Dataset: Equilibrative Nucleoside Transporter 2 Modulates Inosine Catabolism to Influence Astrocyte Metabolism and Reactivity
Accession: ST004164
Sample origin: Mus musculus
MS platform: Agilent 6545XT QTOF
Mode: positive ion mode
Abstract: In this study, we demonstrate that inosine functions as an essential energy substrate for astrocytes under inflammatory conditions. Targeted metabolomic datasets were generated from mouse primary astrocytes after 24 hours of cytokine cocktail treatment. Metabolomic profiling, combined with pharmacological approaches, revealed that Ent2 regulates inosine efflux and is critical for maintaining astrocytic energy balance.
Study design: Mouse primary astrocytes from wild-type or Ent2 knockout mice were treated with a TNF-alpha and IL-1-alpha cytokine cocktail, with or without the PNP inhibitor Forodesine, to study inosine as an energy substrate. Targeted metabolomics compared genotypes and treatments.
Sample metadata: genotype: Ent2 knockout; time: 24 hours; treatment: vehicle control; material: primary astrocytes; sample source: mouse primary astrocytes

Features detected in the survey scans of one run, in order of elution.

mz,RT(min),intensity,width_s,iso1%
160.901,6.12,5.1e2,10,-
127.098,6.12,4.7e2,3,-
640.043,6.12,4.0e2,2,-
109.076,6.12,3.6e2,15,-
125.071,6.12,3.5e2,13,-
203.222,6.12,3.4e2,2,-
219.109,6.12,2.8e2,6,-
112.087,6.13,8.7e2,6,-
98.060,6.13,8.4e2,6,-
133.098,6.13,7.6e2,5,-
115.087,6.13,7.0e2,6,-
71.049,6.13,4.5e2,4,-
88.076,6.13,4.0e2,5,-
103.086,6.13,3.8e2,14,-
157.108,6.13,3.4e2,2,-
155.069,6.13,3.2e2,4,-
463.316,6.13,2.9e2,7,-
556.136,6.13,7.2e2,2,-
98.984,6.14,1.0e3,5,-
673.095,6.14,8.4e2,7,-
114.066,6.14,4.6e2,3,-
810.134,6.14,4.3e2,3,-
128.070,6.14,4.0e2,18,-
258.110,6.15,8.8e2,7,-
307.083,6.15,7.4e2,5,-
689.068,6.15,4.2e2,5,-
186.078,6.15,4.2e2,4,-
522.929,6.16,7.2e2,5,-
130.050,6.16,5.7e2,6,-
669.077,6.16,5.0e2,3,-
87.100,6.16,3.1e2,4,-
84.045,6.17,8.7e2,7,-
506.955,6.17,5.2e2,6,-
115.076,6.17,5.0e2,141,-
744.080,6.18,1.1e3,4,-
935.970,6.18,5.6e2,3,112
484.115,6.18,5.5e2,4,-
624.316,6.18,3.5e2,3,122
482.270,6.18,1.3e3,7,25
653.112,6.20,9.0e2,5,-
123.055,6.20,3.7e2,11,-
586.252,6.21,3.8e2,2,-
711.049,6.21,2.9e2,2,-
375.098,6.22,6.6e2,16,-
657.120,6.22,4.5e2,6,-
139.075,6.22,3.1e2,2,-
144.113,6.23,6.5e2,7,-
90.935,6.23,4.7e2,14,-
399.346,6.23,4.6e2,187,-
155.069,6.23,3.1e2,5,-
135.044,6.23,2.6e2,4,-
137.097,6.23,4.0e2,29,-
122.096,6.23,3.2e2,4,-
99.099,6.24,3.5e2,8,-
261.174,6.24,3.4e2,4,-
77.038,6.25,4.7e2,108,-
105.954,6.26,5.3e2,16,-
100.076,6.26,3.1e2,6,-
82.998,6.27,3.5e2,8,-
107.086,6.27,3.2e2,12,-
103.955,6.28,1.2e3,18,-
463.317,6.28,3.3e2,18,-
180.904,6.29,5.1e2,61,-
263.134,6.29,4.1e2,5,-
251.982,6.29,2.6e2,5,-
196.877,6.30,5.8e2,40,-
96.080,6.31,6.0e2,99,-
437.302,6.31,3.3e2,6,-
95.060,6.31,2.6e2,3,-
218.859,6.33,3.9e2,11,-
129.101,6.33,3.0e2,5,-
137.065,6.34,2.6e2,4,-
629.243,6.36,7.2e2,5,-
505.971,6.36,6.5e2,4,-
521.945,6.36,5.3e2,5,-
543.927,6.36,3.6e2,3,-
429.239,6.36,3.4e2,15,-
122.096,6.36,2.9e2,6,-
95.024,6.37,4.5e2,7,-
124.086,6.38,2.7e2,2,-
153.138,6.38,4.6e2,12,-
107.086,6.38,2.8e2,4,-
212.851,6.39,2.8e2,12,-
301.152,6.40,9.5e2,7,-
82.998,6.40,3.1e2,5,-
128.126,6.41,2.4e2,3,-
261.174,6.43,3.8e2,11,-
203.223,6.43,1.3e3,7,-
156.149,6.43,4.3e2,25,-
99.099,6.43,3.3e2,9,-
113.115,6.44,3.9e2,11,-
139.075,6.45,4.0e2,23,-
84.045,6.47,5.3e2,14,-
153.091,6.47,3.5e2,4,-
56.049,6.47,3.3e2,8,-
98.975,6.48,1.3e3,133,-
102.091,6.48,3.8e2,8,-
583.933,6.48,6.4e2,6,-
55.054,6.48,4.5e2,31,-
112.076,6.48,4.0e2,10,-
137.097,6.48,2.9e2,5,-
561.951,6.49,1.1e3,6,-
545.977,6.49,9.8e2,7,-
131.089,6.49,4.8e2,9,-
246.155,6.50,9.2e2,6,-
413.212,6.50,4.6e2,5,-
85.065,6.51,4.9e2,17,-
67.055,6.51,4.5e2,5,-
567.958,6.51,3.9e2,4,-
437.302,6.51,2.7e2,11,-
113.060,6.52,5.4e2,92,-
182.079,6.53,6.1e2,14,-
113.046,6.53,6.1e2,10,-
144.139,6.53,3.3e2,4,-
176.875,6.55,5.1e2,79,-
140.056,6.55,4.7e2,10,-
111.044,6.56,2.6e2,5,-
119.087,6.58,2.8e2,4,-
105.954,6.59,4.5e2,36,-
138.066,6.60,6.2e2,85,-
320.218,6.61,3.8e2,11,-
463.316,6.61,3.1e2,8,-
100.075,6.63,1.0e3,7,-
172.181,6.63,3.4e2,14,-
95.060,6.63,2.3e2,4,-
165.054,6.63,3.4e2,9,-
127.075,6.63,3.4e2,27,-
75.092,6.63,3.0e2,4,-
240.170,6.65,5.0e2,5,-
156.148,6.66,4.0e2,16,-
183.101,6.66,3.0e2,6,-
109.064,6.68,3.7e2,12,-
153.138,6.68,2.9e2,7,-
155.070,6.73,3.0e2,9,-
110.096,6.76,8.0e2,84,-
129.102,6.76,4.9e2,31,-
429.240,6.76,3.2e2,2,-
90.935,6.76,2.4e2,4,-
79.054,6.77,3.7e2,22,-
139.075,6.78,3.2e2,7,-
160.901,6.81,1.3e3,105,-
55.054,6.82,6.6e2,14,-
183.109,6.84,4.1e2,4,-
124.085,6.86,2.3e2,4,-
250.987,6.87,3.6e2,19,-
153.091,6.88,3.9e2,19,-
113.115,6.88,6.2e2,64,-
107.086,6.90,3.0e2,13,-
251.981,6.91,2.6e2,8,-
95.060,6.92,2.8e2,4,-
325.160,6.93,4.9e2,7,-
82.914,6.94,5.5e2,403,-
153.138,6.95,3.1e2,10,-
528.249,6.96,4.1e2,5,-
218.859,6.97,2.6e2,12,-
262.129,6.98,3.2e2,5,-
100.075,6.98,1.1e3,8,-
117.102,6.99,9.9e2,7,-
147.169,6.99,6.5e2,62,-
109.064,6.99,4.5e2,9,-
143.154,6.99,3.3e2,6,-
130.142,7.00,7.6e2,66,-
82.065,7.00,6.9e2,90,-
159.168,7.02,9.0e2,82,-
187.144,7.02,6.4e2,9,-
103.086,7.03,5.5e2,62,-
725.004,7.03,5.1e2,3,67
198.197,7.03,7.1e2,64,-
130.159,7.03,4.0e2,82,-
128.126,7.03,2.7e2,4,-
228.226,7.04,1.2e3,98,-
139.075,7.05,4.3e2,14,-
99.099,7.06,4.3e2,44,-
128.070,7.06,3.3e2,11,-
172.181,7.06,2.9e2,4,-
153.091,7.07,3.0e2,8,-
75.092,7.07,3.2e2,12,-
223.977,7.08,6.7e2,83,-
127.074,7.08,3.6e2,4,-
84.045,7.08,3.1e2,5,-
124.086,7.08,2.8e2,2,-
156.148,7.10,3.7e2,17,-
222.112,7.11,7.3e2,85,-
91.054,7.12,4.7e2,110,-
244.147,7.12,8.0e2,23,-
153.138,7.13,3.4e2,7,-
79.054,7.14,3.4e2,8,-
180.998,7.15,2.9e2,4,-
155.069,7.16,3.4e2,10,-
263.171,7.17,7.5e2,24,-
137.097,7.17,3.2e2,5,-
165.054,7.17,3.1e2,8,-
230.131,7.18,6.3e2,21,-
291.184,7.18,4.5e2,14,-
125.071,7.18,3.6e2,24,-
172.182,7.18,3.1e2,4,-
142.032,7.19,9.3e2,21,-
726.364,7.19,8.7e2,5,-
726.793,7.19,5.0e2,3,-
127.074,7.19,3.8e2,12,-
